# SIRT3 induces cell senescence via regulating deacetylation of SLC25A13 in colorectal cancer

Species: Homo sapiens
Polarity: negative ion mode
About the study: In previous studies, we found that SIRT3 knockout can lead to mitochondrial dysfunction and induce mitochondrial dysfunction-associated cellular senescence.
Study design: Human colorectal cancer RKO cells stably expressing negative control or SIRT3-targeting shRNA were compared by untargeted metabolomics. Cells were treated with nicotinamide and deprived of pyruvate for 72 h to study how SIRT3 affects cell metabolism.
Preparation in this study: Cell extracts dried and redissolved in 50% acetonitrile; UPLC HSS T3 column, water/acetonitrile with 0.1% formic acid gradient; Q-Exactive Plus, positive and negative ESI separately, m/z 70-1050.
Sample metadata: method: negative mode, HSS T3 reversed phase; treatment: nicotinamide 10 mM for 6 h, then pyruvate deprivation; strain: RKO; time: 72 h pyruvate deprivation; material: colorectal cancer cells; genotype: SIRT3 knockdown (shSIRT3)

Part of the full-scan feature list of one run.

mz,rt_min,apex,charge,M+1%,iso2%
205.965,12.33,3.8e5,-,-,-
99.043,12.33,1.7e5,-,-,-
498.353,12.34,7.2e5,-,-,-
371.151,12.36,4.2e5,-,-,-
345.242,12.36,3.0e5,-,-,-
399.183,12.36,2.3e5,-,-,-
382.180,12.36,2.0e5,-,-,-
243.195,12.37,1.9e6,-,-,-
319.226,12.37,1.8e6,-,-,-
409.202,12.37,9.6e5,1,37,-
313.237,12.37,9.6e5,-,-,-
506.323,12.37,7.7e5,1,28,-
158.071,12.37,7.4e5,-,-,-
295.227,12.37,4.9e5,-,-,-
552.328,12.37,3.9e5,-,-,-
120.018,12.37,3.1e5,-,-,-
116.923,12.37,3.0e5,-,-,-
135.893,12.37,2.5e5,-,-,-
568.323,12.39,1.7e6,1,27,-
321.242,12.39,8.4e5,1,24,-
594.393,12.39,4.3e5,-,-,-
384.159,12.39,4.2e5,-,-,-
115.915,12.39,4.2e5,-,-,-
213.014,12.39,4.1e5,-,-,-
552.201,12.39,3.2e5,-,-,-
394.331,12.39,2.7e5,-,-,-
255.232,12.41,5.2e5,-,-,-
528.307,12.41,4.6e5,1,33,-
199.132,12.41,2.7e5,-,-,-
448.282,12.41,2.3e5,-,-,-
746.505,12.41,2.0e5,-,-,-
731.627,12.41,1.7e5,-,-,-
277.143,12.42,1.6e6,-,-,-
293.211,12.42,5.0e5,-,-,-
196.024,12.42,4.3e5,-,-,-
578.217,12.42,3.6e5,-,-,-
176.045,12.42,2.2e5,-,-,-
183.933,12.44,1.2e6,-,-,-
398.289,12.44,3.2e5,-,-,-
284.222,12.47,2.0e6,1,19,-
